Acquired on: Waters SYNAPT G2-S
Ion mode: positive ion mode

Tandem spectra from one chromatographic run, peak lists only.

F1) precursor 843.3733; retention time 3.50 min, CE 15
843.3683:100 479.0689:36 119.9742:31 380.2052:31 787.5371:29 473.2270:29 673.3138:29 626.9905:27 227.2046:25 773.8074:24 820.4207:24 124.0890:24 394.8546:24 341.0314:23

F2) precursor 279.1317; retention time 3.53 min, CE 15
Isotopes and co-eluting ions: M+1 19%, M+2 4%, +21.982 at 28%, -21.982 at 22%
201.0464:100 134.0956:27 180.9193:24 250.9676:24 171.1127:23 154.0766:21 166.0505:21 175.1071:18 110.0676:17 129.0694:16 141.0731:13 216.9474:13 153.9166:13 171.0347:12

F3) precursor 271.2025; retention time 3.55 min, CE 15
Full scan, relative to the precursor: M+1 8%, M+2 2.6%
225.0982:100 225.1550:90 196.1118:78 219.0110:78 140.9198:76 145.0785:74 222.7889:70 107.9768:68 178.8714:68 201.2391:66 179.0588:64 201.0631:64 105.0664:62 117.0003:62

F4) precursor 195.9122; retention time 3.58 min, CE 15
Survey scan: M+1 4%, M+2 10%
143.0855:100 153.0711:74 130.0669:59 141.0713:52 111.0451:50 153.0887:49 109.1007:46 130.0769:43 134.8935:43 153.0928:42 120.0422:37 124.0079:35 139.9279:35 128.0595:33

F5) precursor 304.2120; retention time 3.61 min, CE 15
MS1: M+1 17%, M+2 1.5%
209.8731:100 180.1000:91 304.2132:74 125.0996:65 148.1848:41 244.8699:37 265.3208:34 203.0924:30 174.1151:26 143.0849:24 180.1070:23 191.0700:23 248.9359:23 149.0293:22

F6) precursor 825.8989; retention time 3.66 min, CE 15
711.5289:100 303.1238:98 402.7941:95 725.5989:95 552.9707:90 489.1476:73 268.9216:61 728.6075:54 281.1427:51 447.1259:51 500.1190:51 524.1627:46 653.2974:46 411.1666:44

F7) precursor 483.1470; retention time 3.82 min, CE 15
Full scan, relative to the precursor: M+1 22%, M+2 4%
307.1155:100 308.1187:20 289.1053:6

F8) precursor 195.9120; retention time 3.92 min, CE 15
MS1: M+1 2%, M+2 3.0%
113.9659:100 114.0244:51 151.1123:41 153.0530:35 166.0808:32 181.0910:29 153.0709:26

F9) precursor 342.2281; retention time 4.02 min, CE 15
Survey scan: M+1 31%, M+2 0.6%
135.1184:100 315.2330:79 331.0427:71 335.3212:65 310.2772:62 131.0870:61 156.9561:53 109.0308:52 319.0443:49 200.8123:48 280.7906:47 207.8429:45 287.7597:45 243.1059:44

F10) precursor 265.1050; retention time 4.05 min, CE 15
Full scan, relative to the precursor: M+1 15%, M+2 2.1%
207.1046:100 156.8916:75 222.1275:67 166.9359:65 133.9106:61 151.9194:51 218.0904:48 166.0957:47 207.1509:47 133.0801:45 165.0938:44 132.9007:41 164.1124:41 140.8965:39

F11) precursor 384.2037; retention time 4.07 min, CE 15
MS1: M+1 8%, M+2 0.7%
384.2061:100 235.0361:20 347.9642:18 240.1019:18 322.3113:17 361.1866:17 329.8144:16 281.1060:15 212.8676:14 272.7167:14 377.9937:13 110.1350:13 304.8111:12 252.0453:12

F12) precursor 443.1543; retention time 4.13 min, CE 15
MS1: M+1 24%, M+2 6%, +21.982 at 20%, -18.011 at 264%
165.0566:100 233.1133:52 401.1978:49 145.1042:49 207.1013:46 368.3718:44 121.1000:43 196.9957:43 236.8922:40 271.0552:40 288.8573:40 123.0417:38 287.1290:38 288.0702:38

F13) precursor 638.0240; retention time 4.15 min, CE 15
543.3246:100 214.0816:48 638.0202:45 145.0626:40 183.1502:38 486.3018:32 285.1546:31 175.1196:30 613.8753:29 613.3698:27 159.1133:25 112.0889:23 232.0945:21 127.0857:18

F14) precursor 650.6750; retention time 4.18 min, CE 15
394.3430:100 517.2020:97 584.1985:92 203.0683:88 579.3132:85 140.0704:76 484.7448:75 372.1800:73 637.3693:71 457.6602:66 485.2475:66 397.0856:64 501.2349:63 412.6838:61

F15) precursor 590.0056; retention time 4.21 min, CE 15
175.1210:100 159.1113:92 480.1268:90 238.0410:87 360.0764:86 202.9003:84 446.1109:83 238.8438:77 115.9884:74 415.9579:74 540.3802:72 446.8084:69 133.1018:68 373.8846:68

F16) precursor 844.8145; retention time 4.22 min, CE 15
823.9668:100 825.9955:90 519.6500:88 836.6645:86 820.0860:85 210.0074:78 809.3633:78 695.7328:69 374.3861:68 659.0358:68 372.6584:66 673.3332:63 579.1694:58 749.5370:58

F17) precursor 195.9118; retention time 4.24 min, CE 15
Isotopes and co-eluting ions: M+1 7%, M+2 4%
107.0510:100 136.0540:98 154.0631:96 111.0450:86 167.0343:56 153.0590:50 137.0561:48 171.1379:41 142.0796:39 157.0180:38 125.0591:35 164.0502:35 108.0575:28 157.0122:28

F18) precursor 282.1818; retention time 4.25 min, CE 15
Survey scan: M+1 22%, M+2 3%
109.9823:100 113.9766:86 127.9938:51 155.9875:46 227.0553:29 121.9836:26 168.9975:25 138.9857:24 110.9783:23 134.0945:23 120.9731:22 136.0980:22 209.0471:21 153.0218:19

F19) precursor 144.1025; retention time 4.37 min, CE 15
144.1012:100 128.0631:62

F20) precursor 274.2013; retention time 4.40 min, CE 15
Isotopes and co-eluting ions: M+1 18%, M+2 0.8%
144.1028:100 195.9153:91 123.8761:88 152.0117:81 130.0643:74 150.0292:67 165.0347:67 132.9072:67 179.0718:66 151.9218:61 232.9199:61 112.1301:59 193.0492:58 214.0137:58

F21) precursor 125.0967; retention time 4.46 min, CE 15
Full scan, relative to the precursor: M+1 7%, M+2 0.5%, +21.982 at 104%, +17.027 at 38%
102.0484:100

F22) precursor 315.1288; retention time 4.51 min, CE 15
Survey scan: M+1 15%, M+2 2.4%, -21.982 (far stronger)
315.1254:100 173.0314:68 130.0527:27 131.0867:27 137.0576:22 195.1166:21 196.0767:21 154.0786:19 173.8572:18 185.0247:18 253.1259:18 214.0642:17 141.0716:16 128.0632:16

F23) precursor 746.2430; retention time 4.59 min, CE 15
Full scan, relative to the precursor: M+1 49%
400.0882:100 403.0832:54 293.0815:48 325.0573:40 224.0495:36 107.0890:35 310.0898:35 307.9313:34 286.1262:32 186.9133:31 447.7574:29 123.0771:27 324.0646:26 572.9802:26

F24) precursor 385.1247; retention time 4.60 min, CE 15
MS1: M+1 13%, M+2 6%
120.9768:100 216.9783:95 239.9324:91 149.1351:79 196.9557:72 147.0496:65 149.0614:63 171.8892:60 380.8582:60 163.0352:58 254.8462:51 297.0980:51 326.0151:51 141.0461:49

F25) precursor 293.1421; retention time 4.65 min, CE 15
110.9743:100 192.0277:92 114.8980:72 196.8606:59 149.9943:56 161.1801:53 209.0817:52 120.9721:50 166.9326:50 230.1162:50 192.9817:48 237.9920:47 168.0923:45 165.9232:45

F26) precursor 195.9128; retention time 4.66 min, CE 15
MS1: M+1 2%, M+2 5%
113.9636:100 181.0663:54 103.0550:48 161.0414:48 165.0741:44 125.0566:40 138.8854:39 111.0677:31 160.0419:31

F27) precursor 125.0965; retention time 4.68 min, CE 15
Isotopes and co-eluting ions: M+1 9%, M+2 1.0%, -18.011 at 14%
116.6757:100 120.6461:64 109.0566:45 112.4421:36 119.9835:28

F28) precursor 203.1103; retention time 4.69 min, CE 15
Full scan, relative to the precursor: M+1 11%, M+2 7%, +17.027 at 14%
105.0694:100 118.8986:70 108.9630:66 190.0543:57 176.0706:52 160.0321:46 144.0952:43 147.0827:43 102.9463:41 144.0068:34 175.0935:30 128.0607:30 116.0625:29 148.0501:27

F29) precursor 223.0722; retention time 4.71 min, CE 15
190.9366:100 169.0628:96 100.9338:66 108.9614:62 109.9813:62 163.0783:51 135.9011:47 167.9128:47 122.0971:42 136.0845:42 150.9134:40 210.0086:40 119.0192:32 123.9803:32

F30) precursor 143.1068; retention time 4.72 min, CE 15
141.3321:100
